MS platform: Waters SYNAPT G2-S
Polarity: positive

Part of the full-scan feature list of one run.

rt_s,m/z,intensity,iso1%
512,546.398,4.7e3,29
512,502.373,3.3e3,33
512,331.224,2.9e3,21
512,441.320,1.6e3,25
512,458.347,1.5e3,37
512,485.347,7.8e2,30
512,311.126,5.7e2,-
512,347.197,5.2e2,-
512,227.128,4.6e2,-
513,268.299,2.3e3,-
513,375.250,1.4e3,25
513,397.294,1.2e3,-
513,391.223,8.3e2,-
513,416.374,6.1e2,-
513,414.320,5.0e2,-
513,419.277,4.6e2,-
513,372.346,4.3e2,-
514,566.381,4.6e3,34
514,622.407,2.5e3,-
515,350.266,1.9e3,-
515,526.387,6.8e2,-
515,565.393,5.5e2,-
515,557.411,4.2e2,-
516,363.251,1.1e3,-
516,309.202,1.1e3,-
516,379.224,6.9e2,-
518,363.250,1.8e3,-
518,395.209,4.1e2,-
519,369.347,1.0e3,-
519,282.278,1.0e3,-
520,312.362,7.8e3,22
520,297.240,2.3e3,-
520,428.373,1.3e3,25
520,592.396,8.2e2,-
520,341.266,7.3e2,-
520,820.609,6.4e2,-
521,400.378,4.9e3,22
521,776.569,2.7e3,-
521,820.596,1.2e3,-
522,732.546,4.2e3,25
522,522.596,2.3e3,43
522,228.233,1.4e3,-
523,688.519,5.4e3,29
523,326.378,1.1e3,-
523,305.245,6.9e2,-
523,570.418,5.5e2,-
524,644.494,5.3e3,35
524,482.366,6.3e2,-
524,526.392,5.4e2,-
524,584.441,4.2e2,-
524,439.380,3.8e2,-
525,672.526,1.4e3,41
525,401.241,4.1e2,-
526,451.362,6.4e3,-
526,495.388,2.2e3,-
526,546.352,1.8e3,28
526,489.318,1.2e3,-
526,737.260,1.0e3,34
526,383.363,9.0e2,-
526,669.503,4.9e2,-
526,618.418,4.1e2,-
526,489.290,3.8e2,-
527,297.240,6.9e3,20
527,424.363,5.5e3,-
527,341.266,5.5e3,-
527,319.285,4.3e3,-
527,357.239,2.9e3,-
527,151.097,2.7e3,-
527,195.122,1.5e3,-
527,133.086,1.3e3,-
527,445.291,1.2e3,-
527,429.261,8.2e2,-
527,574.393,6.7e2,-
527,239.149,6.1e2,-
527,177.112,5.4e2,-
527,354.284,4.4e2,-
527,818.593,3.8e2,-
528,530.369,7.9e2,-
528,702.534,7.5e2,-
528,659.509,5.0e2,-
528,399.213,4.0e2,-
529,374.301,6.4e2,-
530,486.341,5.9e2,-
531,442.315,7.6e2,-
532,523.602,6.3e2,-
532,370.330,5.3e2,-
532,908.705,5.0e2,-
532,798.557,4.5e2,-
534,754.530,1.3e3,-
534,662.439,1.0e3,-
534,429.260,9.2e2,-
534,768.548,7.4e2,-
534,746.567,6.8e2,-
534,377.268,5.4e2,-
534,393.241,5.1e2,-
534,819.615,4.3e2,-
535,730.564,1.2e3,48
535,470.350,8.7e2,-
535,812.571,7.3e2,-
535,666.476,4.9e2,-
